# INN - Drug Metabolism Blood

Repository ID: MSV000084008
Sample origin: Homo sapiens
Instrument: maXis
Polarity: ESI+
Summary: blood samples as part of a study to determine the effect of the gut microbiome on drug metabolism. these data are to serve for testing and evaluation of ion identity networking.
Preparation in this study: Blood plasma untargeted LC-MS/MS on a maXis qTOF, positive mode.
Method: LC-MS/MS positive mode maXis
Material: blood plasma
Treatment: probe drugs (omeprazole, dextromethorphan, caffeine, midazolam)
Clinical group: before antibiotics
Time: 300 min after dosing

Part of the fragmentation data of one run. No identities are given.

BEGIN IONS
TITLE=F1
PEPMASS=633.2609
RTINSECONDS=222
90.9792 481
185.1290 333
212.1457 425
241.1309 388
287.1406 472
299.1398 999
300.1447 407
327.1331 509
530.8076 573
538.2510 388
END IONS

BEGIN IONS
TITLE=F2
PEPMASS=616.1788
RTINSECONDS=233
245.0726 52
406.9200 52
498.1528 120
514.0316 60
529.8475 52
550.0954 52
557.1644 217
558.1600 181
559.1592 57
616.1761 999
END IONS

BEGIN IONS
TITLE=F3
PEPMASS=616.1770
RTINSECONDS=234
497.1352 20
498.1536 125
499.1564 41
555.1738 23
557.1637 198
558.1642 114
559.1663 27
601.1633 18
614.1838 90
616.1804 999
END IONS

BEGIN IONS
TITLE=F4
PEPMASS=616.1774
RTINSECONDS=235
498.1523 65
499.1532 23
500.1505 9
540.0027 9
543.1371 9
557.1653 116
558.1656 57
559.1680 10
614.1813 53
616.1785 999
END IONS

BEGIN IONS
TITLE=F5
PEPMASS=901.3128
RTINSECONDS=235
557.1646 142
558.1606 60
614.1852 60
615.1775 53
616.1804 999
617.1783 372
618.1706 96
867.4117 53
870.1587 49
871.1223 53
END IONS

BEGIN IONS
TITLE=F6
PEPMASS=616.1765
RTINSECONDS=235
496.1430 8
498.1504 44
499.1464 12
542.1501 5
555.1586 17
557.1616 125
558.1684 47
614.1204 6
614.1801 75
616.1777 999
END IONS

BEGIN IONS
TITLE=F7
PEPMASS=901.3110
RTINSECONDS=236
86.1001 50
557.1649 74
558.1736 56
614.1879 62
615.1865 65
616.1766 999
617.1846 447
618.1816 130
863.2545 54
882.9345 51
END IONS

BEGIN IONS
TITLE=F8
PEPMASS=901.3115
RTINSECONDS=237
129.1023 110
616.1762 999
617.1848 229
798.5519 53
852.4526 54
866.5015 62
879.2290 58
887.9238 64
897.8550 60
898.6687 61
END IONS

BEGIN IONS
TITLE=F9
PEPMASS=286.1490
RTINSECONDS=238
86.0980 49
151.1012 79
171.0435 88
172.0443 52
173.0575 44
175.1089 43
201.0566 566
202.0586 43
279.9125 51
286.1462 999
END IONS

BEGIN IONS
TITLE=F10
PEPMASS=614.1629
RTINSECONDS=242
498.1462 250
499.1527 140
529.0431 117
555.1661 215
557.1663 999
558.1776 328
570.1592 140
572.1616 164
599.2455 140
614.1656 470
END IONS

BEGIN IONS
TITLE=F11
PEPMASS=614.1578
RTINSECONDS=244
263.9929 241
327.1639 234
498.1506 439
499.1558 361
557.1623 708
566.1711 262
566.8475 305
570.1623 283
572.1541 999
581.0457 312
END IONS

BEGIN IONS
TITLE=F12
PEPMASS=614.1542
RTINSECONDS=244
251.0102 251
428.2309 214
498.1481 508
499.1516 288
557.1574 999
558.1623 358
572.1492 753
573.1562 224
587.1753 256
612.1562 219
END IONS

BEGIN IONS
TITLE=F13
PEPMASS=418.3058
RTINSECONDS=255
120.0885 109
202.1701 95
287.8944 84
300.9269 103
303.1992 98
375.4311 128
390.3260 92
391.8325 126
416.3131 89
418.3052 999
END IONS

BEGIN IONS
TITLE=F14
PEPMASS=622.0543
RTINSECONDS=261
251.2075 118
251.9228 124
333.9495 189
351.9574 133
373.9618 121
377.7260 127
393.9703 374
477.9948 250
539.0212 141
540.0071 999
END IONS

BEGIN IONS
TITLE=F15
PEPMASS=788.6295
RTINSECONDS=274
184.0745 999
185.0778 81
391.2534 81
457.7642 81
538.2578 95
755.2412 139
770.0538 136
776.7297 103
786.6113 91
788.6202 394
END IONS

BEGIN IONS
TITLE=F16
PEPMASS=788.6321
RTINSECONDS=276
120.0855 55
162.9052 83
184.0743 999
394.3293 58
435.6755 61
477.3065 55
561.8386 48
772.6038 108
785.6565 65
786.5742 54
END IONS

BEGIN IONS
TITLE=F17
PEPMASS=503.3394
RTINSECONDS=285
151.1153 160
173.0612 103
185.0459 106
195.0329 115
233.1941 103
263.2325 100
315.1077 103
469.3541 118
501.3081 151
503.3345 999
END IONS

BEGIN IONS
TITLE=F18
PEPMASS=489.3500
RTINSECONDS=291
128.1507 125
179.1849 142
203.1418 91
211.1359 125
335.2578 94
441.2484 108
441.7603 115
451.2084 91
487.3420 999
489.3524 600
END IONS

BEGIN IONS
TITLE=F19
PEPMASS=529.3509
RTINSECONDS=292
185.0980 119
227.1294 140
269.1983 122
277.2133 122
289.1780 150
292.1222 137
307.1879 325
394.3356 159
496.3596 128
529.3531 999
END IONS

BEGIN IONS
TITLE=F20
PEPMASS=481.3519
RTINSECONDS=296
163.0769 111
205.1612 130
303.2351 103
363.2614 103
399.3317 118
411.3253 199
435.3492 103
478.3305 120
479.3368 225
481.3494 999
END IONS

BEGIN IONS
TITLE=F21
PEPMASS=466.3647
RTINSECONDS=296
331.2698 296
393.3147 299
411.3225 323
413.3409 706
429.3350 999
430.3390 371
431.3576 788
432.3598 392
447.3459 788
449.3654 410
END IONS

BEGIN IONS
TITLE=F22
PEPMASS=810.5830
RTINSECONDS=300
184.0742 999
185.0757 32
415.2850 21
499.2014 21
579.9703 22
595.1274 24
627.5317 24
752.5392 25
807.5649 54
810.5931 197
END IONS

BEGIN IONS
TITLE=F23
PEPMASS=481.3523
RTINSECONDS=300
99.0812 47
319.2723 47
337.2398 57
339.2545 96
423.3555 88
431.3591 51
447.3488 42
465.3638 54
479.3746 128
481.3516 999
END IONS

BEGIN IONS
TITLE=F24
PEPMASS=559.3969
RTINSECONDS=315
291.2146 66
337.2380 62
361.2372 110
517.2822 56
519.2637 57
539.4273 80
557.3210 73
557.3829 999
557.4619 70
559.3970 873
END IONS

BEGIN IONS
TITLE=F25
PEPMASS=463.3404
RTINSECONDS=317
173.1260 141
183.1017 593
259.2466 145
275.2036 205
303.2285 255
395.3254 173
429.3314 179
445.3447 161
461.3205 259
463.3442 999
END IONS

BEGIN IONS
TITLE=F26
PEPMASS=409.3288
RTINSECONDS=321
111.1182 70
117.0715 82
167.0891 74
184.0690 64
207.8637 64
262.2554 66
389.3318 74
405.2575 64
407.3170 115
409.3280 999
END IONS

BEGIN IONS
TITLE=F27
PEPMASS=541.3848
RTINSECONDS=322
263.2369 156
281.1080 211
283.0957 173
392.3646 162
503.2744 165
503.4081 250
521.4232 580
522.4242 397
539.3675 274
541.3861 999
END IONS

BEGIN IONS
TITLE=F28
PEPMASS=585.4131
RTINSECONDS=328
139.0735 57
199.0304 61
269.1528 81
361.2338 999
362.2372 342
363.2425 53
505.2805 126
583.2506 80
583.3931 194
585.4113 778
END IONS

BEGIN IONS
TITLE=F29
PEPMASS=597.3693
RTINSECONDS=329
371.1857 102
373.1853 402
375.1898 96
389.1832 111
391.2001 999
392.1965 116
393.1950 260
577.5482 108
595.4294 99
597.3751 166
END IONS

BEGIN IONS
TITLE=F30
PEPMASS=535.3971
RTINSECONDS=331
173.1352 206
187.1517 325
255.1553 999
256.1615 190
277.2180 501
278.2180 179
295.2246 227
533.3802 788
533.4476 198
535.3985 985
END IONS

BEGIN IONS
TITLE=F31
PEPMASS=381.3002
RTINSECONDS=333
86.0976 105
119.0874 75
245.9622 98
269.1626 80
271.9519 68
322.1324 66
338.3375 78
350.7462 80
379.2694 75
381.2994 999
END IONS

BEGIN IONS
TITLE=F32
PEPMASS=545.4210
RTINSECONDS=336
237.1963 125
282.2422 83
386.2066 75
415.3052 69
470.4195 125
506.4193 110
507.3018 237
542.3830 80
543.4026 659
545.4233 999
END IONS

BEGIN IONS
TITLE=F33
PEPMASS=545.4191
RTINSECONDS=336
209.0862 156
277.2194 235
282.2529 164
507.2967 164
513.4394 140
516.3652 145
529.4146 161
542.3855 428
543.4036 999
545.4202 848
END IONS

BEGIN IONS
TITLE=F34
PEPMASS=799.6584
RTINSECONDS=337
184.0748 999
185.0797 74
437.3725 21
795.6327 20
799.6666 135
END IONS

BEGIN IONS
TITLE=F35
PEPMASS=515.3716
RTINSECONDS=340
215.1720 188
237.1471 279
247.1683 696
265.1796 999
266.1844 202
273.1840 441
291.1967 259
303.2257 296
512.5049 198
515.3702 636
END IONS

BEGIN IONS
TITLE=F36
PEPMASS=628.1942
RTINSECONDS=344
149.0452 250
223.0666 364
281.0519 293
297.0826 228
341.0239 247
355.0734 999
356.0706 675
371.0995 999
445.1234 462
625.4339 512
END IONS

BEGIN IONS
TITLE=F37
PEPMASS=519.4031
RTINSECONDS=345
219.1365 80
237.1465 229
239.1641 895
240.1691 87
293.2174 54
295.2274 56
303.2294 230
321.2416 238
517.3895 534
519.4025 999
END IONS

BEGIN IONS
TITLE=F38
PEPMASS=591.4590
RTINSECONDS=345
279.2313 60
307.2654 83
311.2175 92
339.2534 159
575.4653 66
577.4854 75
588.4318 96
588.5540 217
589.4462 480
591.4583 999
END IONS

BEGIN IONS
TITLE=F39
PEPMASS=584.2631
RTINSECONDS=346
227.1195 22
271.1449 20
286.1332 161
287.1373 30
297.1252 55
299.1407 999
300.1437 186
582.2495 24
584.2640 277
END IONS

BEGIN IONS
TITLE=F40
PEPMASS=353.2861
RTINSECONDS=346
112.0794 518
117.0735 493
131.0911 379
145.1060 379
150.0637 455
157.9960 518
209.0826 417
313.2968 405
331.3146 999
351.2487 443
END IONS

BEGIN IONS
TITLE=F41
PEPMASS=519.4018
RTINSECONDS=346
237.1474 218
239.1635 934
240.1683 92
247.1694 90
293.2115 72
303.2313 231
321.2436 76
377.2667 83
517.3907 360
519.4025 999
END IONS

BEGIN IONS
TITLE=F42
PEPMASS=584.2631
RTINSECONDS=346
286.1322 177
287.1364 34
297.1238 43
299.1407 999
300.1435 169
582.2469 29
584.2636 366
END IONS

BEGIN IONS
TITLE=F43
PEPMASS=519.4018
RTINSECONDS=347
237.1482 56
239.1628 999
240.1653 139
293.2080 28
295.2261 39
303.2300 156
304.2331 40
321.2420 48
517.3864 136
519.4029 613
END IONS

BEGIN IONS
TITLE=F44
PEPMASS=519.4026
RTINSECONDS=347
237.1496 23
239.1634 999
240.1672 110
303.2304 148
304.2380 41
517.3883 85
519.4041 943
END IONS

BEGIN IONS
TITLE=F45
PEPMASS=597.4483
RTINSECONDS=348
121.1005 82
317.2116 92
405.3808 76
435.3450 84
559.4659 169
560.4800 74
577.4810 187
594.4796 141
595.4350 626
597.4489 999
END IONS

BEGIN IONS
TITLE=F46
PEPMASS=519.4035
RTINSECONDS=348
237.1436 21
239.1634 951
240.1653 96
303.2307 204
304.2344 29
321.2432 21
517.3862 73
519.4031 999
END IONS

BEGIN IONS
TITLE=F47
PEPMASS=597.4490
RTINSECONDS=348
279.2352 149
391.3680 87
435.3536 85
559.4727 117
560.4747 143
577.4754 169
578.4922 92
594.4791 152
595.4302 594
597.4465 999
END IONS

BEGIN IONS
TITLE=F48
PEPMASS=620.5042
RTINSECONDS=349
337.2364 79
339.2505 84
617.4758 999
618.4782 428
END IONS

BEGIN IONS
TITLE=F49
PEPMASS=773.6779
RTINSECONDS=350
184.0746 999
206.1550 47
332.1544 49
383.3340 53
523.1553 52
561.3246 59
589.2219 49
593.4332 54
607.4750 50
771.6104 61
END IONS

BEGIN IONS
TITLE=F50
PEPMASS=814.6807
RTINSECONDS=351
184.0743 999
185.0779 88
810.6089 115
811.5988 129
811.6792 23
812.6027 63
END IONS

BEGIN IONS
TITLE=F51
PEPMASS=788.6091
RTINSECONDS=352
184.0739 999
185.0816 30
617.4882 40
618.4719 22
619.4879 50
785.6559 24
786.6055 78
786.6694 31
788.6188 195
END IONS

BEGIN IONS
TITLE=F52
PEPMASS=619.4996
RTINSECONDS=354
289.9428 30
337.2340 82
339.2530 292
354.9486 38
477.9882 31
540.0029 41
616.4604 55
617.4105 49
617.4733 711
619.4911 999
END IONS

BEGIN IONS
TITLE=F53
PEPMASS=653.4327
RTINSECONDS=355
173.0246 145
371.1706 284
373.1908 342
376.1810 136
391.1981 999
392.2073 206
393.1966 194
394.2023 174
651.4225 301
653.4292 458
END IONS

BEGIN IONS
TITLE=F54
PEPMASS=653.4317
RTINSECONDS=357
187.0065 145
229.0699 190
264.0284 137
371.1794 362
373.1904 370
388.2021 159
391.1376 172
391.2005 999
393.1996 520
653.4353 240
END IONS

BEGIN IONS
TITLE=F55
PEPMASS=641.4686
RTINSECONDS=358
283.2612 90
359.2245 137
361.2319 633
362.2358 190
417.1397 97
475.2819 76
637.4491 130
638.4550 144
639.4467 232
641.4709 999
END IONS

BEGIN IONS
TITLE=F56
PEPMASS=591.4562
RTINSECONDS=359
279.2289 163
281.2637 53
298.2403 56
310.3134 78
319.2256 61
337.2319 205
389.3671 54
513.4586 63
589.4451 999
591.4604 910
END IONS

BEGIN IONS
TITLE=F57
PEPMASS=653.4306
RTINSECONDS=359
299.2609 174
371.1714 331
373.1881 668
374.1867 215
391.1993 999
392.1991 296
393.2013 398
394.1927 177
650.4525 171
653.4359 485
END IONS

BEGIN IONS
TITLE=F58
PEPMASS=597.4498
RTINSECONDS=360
279.2312 480
281.2431 145
297.2428 167
299.2629 196
301.2167 387
319.2279 927
561.4926 330
577.4778 156
579.4977 284
597.4456 999
END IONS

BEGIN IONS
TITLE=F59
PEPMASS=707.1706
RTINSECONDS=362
175.1533 47
223.0642 63
356.0689 42
371.1026 51
372.1039 36
373.1107 86
430.0878 49
431.0902 37
447.1250 51
707.1702 999
END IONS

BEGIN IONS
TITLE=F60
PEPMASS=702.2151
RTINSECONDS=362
184.0742 587
267.0001 562
355.0681 961
356.0703 803
357.0701 549
359.0331 491
371.1031 999
372.1076 458
430.0934 475
445.1263 695
END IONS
